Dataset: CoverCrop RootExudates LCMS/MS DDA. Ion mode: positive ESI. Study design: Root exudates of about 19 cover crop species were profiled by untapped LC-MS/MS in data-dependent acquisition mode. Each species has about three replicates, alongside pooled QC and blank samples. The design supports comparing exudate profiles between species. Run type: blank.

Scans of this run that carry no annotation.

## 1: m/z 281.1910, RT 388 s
83.0860	12;
100.0402	100;
182.1189	54;
183.1177	5

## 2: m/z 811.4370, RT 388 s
127.0451	10;
163.0634	9;
339.2671	9;
379.3078	18;
419.3361	40;
420.3360	9;
420.3549	18;
437.3337	51;
437.3507	51;
438.3425	22;
455.3489	20;
455.3667	19;
473.3726	17;
595.3719	11;
669.3667	9;
712.3768	14;
774.6520	12;
811.4428	100

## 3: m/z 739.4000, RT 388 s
247.0917	1;
309.2316	1;
355.2664	1;
357.2613	1;
371.1884	1;
401.1571	1;
413.1264	1;
554.9262	1;
581.2866	1;
657.1125	1;
659.3715	1;
660.2845	1;
702.3851	1;
712.4072	1;
722.3948	1;
723.3952	1;
737.7463	1;
739.4101	100

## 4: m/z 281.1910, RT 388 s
72.0470	6;
83.0872	5;
100.0405	100;
101.0459	3;
182.1181	59;
183.1210	3

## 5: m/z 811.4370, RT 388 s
163.0673	12;
273.2222	9;
372.6575	13;
407.3265	11;
408.3363	13;
418.0894	8;
419.3274	15;
419.3569	10;
437.3394	58;
438.3417	23;
438.3638	9;
455.3538	29;
473.3616	12;
492.2522	9;
595.3747	23;
690.8005	14;
789.8569	14;
811.4277	100

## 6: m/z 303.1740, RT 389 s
110.1060	56;
129.0715	67;
133.0732	52;
137.0950	68;
139.0413	42;
145.0660	100;
169.0719	64;
178.0925	54;
186.0928	55;
204.0656	42;
207.1108	43;
215.1821	51;
217.0437	44;
219.2114	43;
231.0462	47;
245.1255	73;
286.2511	49;
292.2423	57

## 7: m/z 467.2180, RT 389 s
137.0932	5;
141.0658	34;
159.0775	100;
159.0879	13;
165.0906	14;
165.0973	17;
166.1014	6;
179.1097	6;
195.1275	11;
207.1009	6;
225.0457	6;
263.0702	6;
312.2125	5;
337.1558	6;
365.1576	12;
365.1736	7;
409.0767	5;
421.3231	7

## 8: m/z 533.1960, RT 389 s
80.0604	57;
112.1185	43;
164.1380	58;
194.1259	40;
302.1053	42;
351.2256	60;
374.3044	45;
389.7979	47;
390.1930	39;
395.1276	39;
410.9552	40;
445.2516	40;
460.2937	42;
491.6754	58;
515.3553	39;
516.1661	47;
516.3025	60;
524.2756	100

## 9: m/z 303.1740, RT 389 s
95.0852	78;
109.0653	69;
112.1155	99;
115.0197	56;
119.0862	59;
133.0970	94;
159.1180	66;
161.1064	54;
162.1036	71;
175.0076	76;
184.1129	93;
187.0775	75;
202.1778	71;
212.1381	57;
239.1206	54;
263.1013	49;
284.2431	51;
303.1758	100

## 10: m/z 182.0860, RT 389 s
97.9756	25;
100.0396	16;
115.0599	40;
128.0639	23;
141.0671	25;
141.0758	56;
142.0699	20;
142.0767	22;
142.0854	21;
143.0918	25;
152.0632	26;
153.0702	34;
155.0892	100;
165.0720	32;
167.0850	57;
168.0933	54;
168.1068	15;
180.0865	22

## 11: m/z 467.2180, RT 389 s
141.0636	28;
149.1028	9;
159.0774	100;
163.1174	12;
165.0881	25;
174.1345	11;
209.0804	9;
211.1046	13;
227.1465	11;
245.1577	16;
277.1422	14;
285.7050	13;
300.1056	10;
305.0000	13;
348.2179	9;
354.2459	9;
450.2992	9;
467.2113	71

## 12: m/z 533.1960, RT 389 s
109.0840	69;
135.0822	61;
247.1156	53;
305.1436	94;
429.1762	75;
433.2590	65;
434.1930	61;
466.2305	56;
489.3123	66;
489.3556	67;
490.3054	56;
491.2284	100;
511.2770	77;
515.2346	57;
515.2881	83;
516.2993	100;
516.3328	61;
516.4149	91

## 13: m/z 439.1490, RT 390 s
91.0551	47;
95.0896	100;
111.0857	47;
112.1115	80;
147.1178	55;
149.1416	51;
163.1497	47;
187.1543	41;
201.1639	51;
227.1876	44;
253.1479	47;
259.2130	48;
266.1732	41;
295.2475	51;
421.1913	66;
421.2214	60;
421.3389	41;
422.3377	42

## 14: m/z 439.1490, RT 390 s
81.0717	31;
99.0568	33;
111.0477	55;
112.1119	48;
112.1168	33;
117.0650	33;
126.0580	48;
149.0240	61;
207.0687	100;
265.1055	54;
266.1106	46;
270.2206	37;
320.2474	34;
338.1795	42;
379.2080	44;
379.2284	43;
421.2647	35;
422.1967	49

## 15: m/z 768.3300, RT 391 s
251.0856	3;
269.0923	100;
270.0939	8;
398.1458	5;
398.1620	6;
416.1569	9;
416.1744	4;
417.1736	4;
421.1476	4;
497.2125	3;
504.1866	4;
515.2314	40;
516.2379	12;
522.1896	4;
560.2515	30;
561.2496	7;
750.3085	3;
768.3403	40

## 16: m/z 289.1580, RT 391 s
93.0701	52;
105.0338	100;
105.0719	52;
121.0674	48;
122.0593	72;
131.0874	49;
134.1141	49;
145.0704	50;
161.0690	46;
173.0541	71;
183.1222	82;
189.1043	48;
207.0805	56;
228.8346	74;
229.1328	68;
231.2045	58;
235.1171	57;
257.1609	52

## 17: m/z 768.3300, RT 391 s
146.0646	4;
251.0812	4;
269.0918	100;
270.0963	10;
398.1587	5;
504.1913	4;
515.2322	38;
516.2218	6;
516.2416	6;
532.2603	4;
560.2518	24;
561.2549	7

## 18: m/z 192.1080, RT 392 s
91.0539	92;
110.0102	4;
119.0514	100;
120.0524	6;
151.0571	10

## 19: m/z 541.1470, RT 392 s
112.1103	9;
149.0233	27;
149.0308	6;
207.0672	27;
217.1335	7;
265.1068	100;
266.1063	11;
277.0721	18;
278.0728	10;
295.1182	33;
295.1294	8;
317.0999	11;
335.1123	20;
415.2901	6;
418.1953	9;
422.2240	7;
440.0160	6;
483.1342	12

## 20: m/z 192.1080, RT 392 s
66.0168	3;
66.0218	6;
67.0612	4;
79.0547	5;
91.0557	100;
92.0526	8;
92.0589	5;
93.0650	5;
105.0749	6;
110.0628	5;
119.0507	91;
120.0544	10;
120.0613	4;
149.1133	5;
151.0544	14;
164.0690	4;
178.0824	7;
178.1034	5

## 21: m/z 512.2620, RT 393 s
123.0831	40;
149.0614	14;
153.0530	30;
155.1131	16;
167.0724	19;
179.1089	69;
243.1073	15;
261.1194	18;
317.1404	13;
329.1757	37;
409.2035	100;
410.1988	12;
410.2142	13;
427.2134	42;
428.2180	11;
441.2251	24;
472.7795	16;
512.2614	13

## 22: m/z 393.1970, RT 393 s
105.0714	18;
135.0825	25;
161.1039	17;
176.0698	20;
222.8922	15;
263.2111	15;
305.2041	16;
307.1731	16;
334.1762	20;
335.1468	19;
335.1618	24;
335.1841	100;
335.2033	18;
336.1005	16;
359.1824	18;
375.2126	57;
375.2228	20;
376.2953	20

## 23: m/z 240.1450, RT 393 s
93.0707	14;
113.0965	20;
141.0923	11;
156.0926	13;
169.0786	13;
172.1149	24;
185.1194	13;
196.1106	23;
196.1220	24;
199.1317	11;
210.1244	57;
210.1355	100;
211.1356	70;
218.0721	22;
224.1425	14;
225.1489	38;
225.1625	22;
240.1476	13

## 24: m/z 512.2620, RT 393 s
107.0503	13;
123.0810	26;
127.0775	12;
167.0689	16;
169.0987	13;
179.1084	86;
243.1033	13;
273.1503	22;
285.1171	12;
323.1519	11;
329.1717	41;
329.1848	14;
409.2003	100;
410.2088	23;
427.2098	29;
428.2099	13;
441.2276	13;
512.2548	14

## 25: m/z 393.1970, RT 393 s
139.1172	30;
149.0207	39;
161.1312	33;
191.1142	30;
196.1524	30;
222.1231	26;
265.1758	40;
277.1843	27;
293.1974	33;
332.2387	31;
334.2174	32;
335.1795	100;
335.1972	49;
336.1912	30;
350.2164	27;
375.2224	34;
375.2551	31;
375.3192	35

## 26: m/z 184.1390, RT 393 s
98.9620	14;
102.0920	100;
125.0034	19;
127.0581	10;
128.0620	11;
141.0688	10;
141.0764	24;
142.0650	14;
142.0781	17;
145.0944	14;
154.0712	25;
155.0997	12;
165.0720	17;
166.0751	8;
168.0880	16;
169.1063	10;
170.0940	16;
170.1074	12

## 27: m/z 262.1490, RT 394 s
86.0606	9;
107.0495	8;
135.0809	100;
136.0861	4;
140.1433	11;
180.1037	14

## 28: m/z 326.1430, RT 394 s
77.0413	13;
83.0438	13;
111.0488	31;
119.0875	11;
133.0731	20;
135.0839	12;
140.0847	16;
149.0242	100;
159.0828	13;
162.1324	11;
167.0610	13;
175.0125	11;
178.0955	11;
239.1350	13;
244.1124	12;
268.1071	15;
286.1040	29;
308.1708	12

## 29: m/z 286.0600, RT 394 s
123.0906	6;
151.0108	7;
270.0606	43;
271.0674	100;
272.0703	22

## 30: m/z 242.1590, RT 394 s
144.0497	4;
171.1018	6;
184.1121	6;
185.1204	50;
185.1281	21;
186.1296	10;
198.1262	10;
199.1377	100;
200.1443	14;
203.0442	3;
212.1464	9;
213.1544	10;
226.1618	8;
227.1640	4

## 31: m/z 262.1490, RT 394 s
86.0610	8;
107.0484	7;
107.0539	3;
135.0806	100;
136.0842	5;
140.1440	11;
180.1032	13

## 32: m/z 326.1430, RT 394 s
83.0849	37;
107.0895	41;
121.0712	70;
125.0959	38;
126.0279	45;
135.0788	92;
135.0861	60;
136.0896	50;
149.0197	100;
149.0293	55;
180.8735	49;
181.1291	43;
185.1272	81;
211.0535	41;
226.0650	53;
263.1682	37;
266.1543	69;
285.1680	37

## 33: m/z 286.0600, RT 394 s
151.0110	3;
171.1208	3;
270.0506	8;
270.0649	32;
271.0676	100;
272.0662	9

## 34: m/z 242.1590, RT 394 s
148.0227	9;
182.1008	4;
184.1165	7;
185.1219	85;
186.1248	4;
198.1318	9;
199.1366	100;
200.1396	16;
200.1534	3;
212.1407	5;
212.1496	3;
213.1467	6;
213.1564	8;
224.1458	3;
226.1595	3;
227.1683	6

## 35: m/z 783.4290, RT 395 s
120.0795	1;
194.1281	1;
279.1809	1;
363.1176	1;
393.2455	1;
431.2844	1;
444.1258	1;
557.4098	1;
566.3486	1;
568.1685	1;
597.3182	1;
601.2040	1;
666.8691	3;
731.0078	1;
740.4542	1;
744.9942	1;
749.0408	1;
783.4364	100

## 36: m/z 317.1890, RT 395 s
82.0812	46;
123.0814	74;
133.1110	59;
140.0340	42;
147.0776	59;
149.0323	80;
153.0278	44;
155.0871	45;
173.0983	58;
187.1533	55;
189.1104	57;
191.0437	55;
219.1873	45;
235.1530	63;
276.1585	100;
276.1686	44;
276.1872	44;
317.1861	67

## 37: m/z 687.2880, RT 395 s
135.0800	1;
241.9847	3;
275.1698	1;
339.2177	2;
342.2333	2;
388.1125	3;
471.2418	2;
475.1873	2;
495.3381	1;
512.3188	2;
537.2784	2;
599.8186	2;
632.8171	2;
641.1433	1;
647.2422	1;
665.3433	2;
669.4003	1;
687.2977	100

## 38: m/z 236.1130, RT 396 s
154.0927	6;
166.0765	3;
173.1051	4;
206.0966	8;
208.1106	8;
220.1146	16;
221.1216	100;
222.1253	12

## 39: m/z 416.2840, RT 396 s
105.0731	45;
141.0697	59;
159.1154	77;
197.1409	42;
201.1583	44;
201.1650	88;
213.1323	41;
213.1713	40;
224.1268	100;
229.1603	42;
245.1053	44;
253.1910	63;
299.1922	76;
316.1942	52;
316.2315	75;
334.8561	42;
398.3125	51;
416.2812	91

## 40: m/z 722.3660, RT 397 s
274.1220	17;
310.1449	11;
455.1921	100;
456.1915	16;
456.2067	13;
619.7396	4;
722.3654	7

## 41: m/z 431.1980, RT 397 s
95.0860	28;
112.1134	45;
133.0715	40;
149.0279	40;
241.2050	30;
259.1615	25;
279.1808	23;
283.2478	23;
287.1494	60;
287.6977	22;
288.1676	23;
295.1336	23;
341.1138	20;
374.1736	24;
391.1694	22;
391.2018	26;
403.2282	28;
431.1950	100

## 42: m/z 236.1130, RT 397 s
206.0977	7;
220.1132	15;
221.1203	100;
222.1282	9

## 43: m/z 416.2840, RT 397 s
123.0825	61;
135.0838	50;
143.0837	77;
167.1051	52;
173.1401	72;
201.1681	60;
247.1172	60;
255.1862	68;
269.2342	68;
329.1176	51;
335.2511	73;
375.1509	57;
375.1783	77;
375.2196	73;
385.1654	65;
386.2099	52;
399.1796	57;
399.3045	100

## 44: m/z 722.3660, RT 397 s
133.0844	4;
274.1208	17;
292.1277	4;
292.1433	4;
332.1936	5;
334.1210	5;
395.2498	4;
412.1829	7;
413.2447	4;
438.1543	6;
455.1920	100;
455.2103	23;
456.1949	17;
474.2079	8;
514.5605	5;
634.3145	4;
704.3508	5;
722.3739	27

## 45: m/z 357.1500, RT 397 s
111.0811	9;
113.0633	8;
135.0804	15;
135.1209	9;
136.0760	9;
150.0781	10;
184.0894	12;
187.1168	6;
228.1065	10;
232.0973	100;
233.1045	13;
240.1521	7;
275.1186	11;
297.1315	8;
312.1614	11;
339.2532	12;
340.2749	8;
346.3136	6

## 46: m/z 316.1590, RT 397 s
69.0711	14;
70.0682	10;
95.0487	8;
107.0497	24;
107.0874	7;
112.0731	12;
112.0830	10;
135.0812	60;
137.1002	11;
140.0718	100;
141.0729	10;
161.0978	14;
175.1113	8;
222.1582	8;
259.1224	7;
259.1353	13;
275.1347	8;
299.2574	12

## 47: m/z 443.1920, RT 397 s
84.0410	17;
100.1130	57;
112.1201	25;
119.0866	24;
128.0755	17;
166.1199	100;
166.1283	86;
187.0798	30;
209.1203	16;
221.0954	16;
237.1278	18;
270.1146	99;
279.0901	17;
298.1057	22;
298.1170	38;
299.1074	19;
300.2044	19;
397.2141	58

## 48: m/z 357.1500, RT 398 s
107.0859	34;
125.0969	41;
135.0837	34;
140.0466	30;
149.1333	30;
157.1070	29;
172.1158	33;
176.0952	29;
197.1165	35;
213.1346	43;
216.1500	34;
222.1179	32;
231.0646	25;
232.0867	45;
232.0968	100;
275.1058	24;
276.1337	26;
277.1924	41

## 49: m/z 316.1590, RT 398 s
69.0688	7;
95.0507	11;
105.0325	7;
107.0504	10;
112.0820	12;
121.1029	7;
122.0658	9;
123.0456	17;
123.0546	17;
135.0769	38;
135.0846	31;
136.0820	9;
137.1068	10;
139.0854	10;
140.0689	80;
140.0760	100;
150.1234	10;
222.1493	40

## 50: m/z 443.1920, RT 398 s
100.1134	15;
107.0884	15;
112.1149	15;
113.1213	21;
117.0946	22;
135.0855	22;
166.1230	100;
172.0683	16;
207.0726	15;
270.1140	49;
293.1496	17;
319.1736	15;
362.2522	15;
397.2152	22;
403.2292	15;
406.2994	18;
426.2475	15;
443.1898	21

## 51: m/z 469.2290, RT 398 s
72.0445	5;
119.0877	6;
141.0626	6;
141.0705	20;
145.1076	8;
159.0782	100;
219.0974	5;
226.2058	12;
293.1781	10;
302.1733	5;
337.2157	6;
353.1477	6;
367.1906	9;
397.3350	7;
409.6555	5;
451.2454	15;
451.2704	6;
469.2336	26

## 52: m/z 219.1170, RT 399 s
55.0603	9;
77.0406	23;
83.0860	7;
93.0566	9;
94.0636	84;
94.0690	100;
95.0737	8;
107.0840	7;
115.0592	10;
120.0459	10;
120.0539	7;
137.0634	8;
137.0702	18;
155.0935	6;
163.1073	6;
202.0768	7;
204.0777	9;
205.0963	7

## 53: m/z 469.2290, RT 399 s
112.1167	10;
141.0682	14;
157.1019	12;
159.0774	100;
191.1033	10;
191.1191	10;
205.1259	10;
219.1015	11;
240.1992	12;
263.0848	15;
265.1828	13;
293.1753	24;
301.2254	16;
344.6870	11;
367.1880	19;
381.2717	11;
446.8747	12;
452.2539	17

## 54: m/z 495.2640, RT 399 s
112.1233	26;
123.0832	42;
197.1245	30;
201.1727	29;
254.1389	24;
288.1313	24;
293.1301	22;
298.0780	22;
308.2319	22;
345.1777	31;
354.1369	23;
369.1109	27;
393.1750	100;
419.2114	27;
433.2597	23;
454.2171	36;
455.1158	24;
477.2804	42

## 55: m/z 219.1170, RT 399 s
77.0403	20;
91.0532	7;
92.0506	14;
93.0602	13;
94.0644	100;
94.0742	23;
95.0715	9;
105.0703	8;
108.0863	6;
119.0908	7;
120.0414	7;
129.0722	6;
137.0681	14;
137.0764	16;
151.0654	9;
159.1188	7;
191.0486	11;
201.0451	6

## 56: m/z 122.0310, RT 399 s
51.0266	5;
77.0382	100;
77.0447	38;
79.0548	15;
79.0603	30;
80.0588	4;
81.0559	6;
89.0436	4;
91.0519	6;
92.0616	5;
93.0500	5;
93.0625	4;
104.0483	4;
105.0342	11;
105.0383	4;
107.0643	5;
107.0783	12;
108.0664	7

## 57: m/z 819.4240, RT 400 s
264.1438	5;
274.1187	4;
292.1357	5;
407.1918	8;
409.1950	3;
413.2458	4;
430.1659	4;
437.1865	33;
438.1878	4;
461.1559	5;
538.6962	4;
552.2446	100;
553.2239	5;
553.2493	27;
604.5083	4;
704.3643	10;
747.7023	4;
819.4178	47

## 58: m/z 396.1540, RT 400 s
100.1229	28;
109.0721	12;
112.1135	13;
135.0816	20;
157.0890	14;
173.0865	12;
196.1736	45;
197.0746	14;
213.0517	21;
255.1019	45;
255.1144	16;
295.1769	15;
297.0733	100;
298.0765	19;
307.0822	22;
324.2071	28;
342.2435	17;
377.1346	15

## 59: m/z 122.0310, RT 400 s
67.0515	4;
77.0384	100;
78.0453	6;
79.0517	4;
79.0608	4;
80.0438	3;
89.0405	5;
91.0524	3;
105.0359	30;
106.0346	3;
106.0683	4;
107.0514	4;
107.0712	7;
107.0817	4;
108.0838	4

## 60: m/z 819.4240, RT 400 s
114.0640	4;
250.1826	7;
274.1215	8;
382.1723	5;
407.1989	7;
437.1812	26;
490.1877	4;
552.2487	100;
553.2123	6;
553.2554	29;
633.7401	4;
704.2806	4;
704.3760	5;
705.3773	5;
783.9936	5;
793.7417	5;
802.4112	6;
819.4297	26
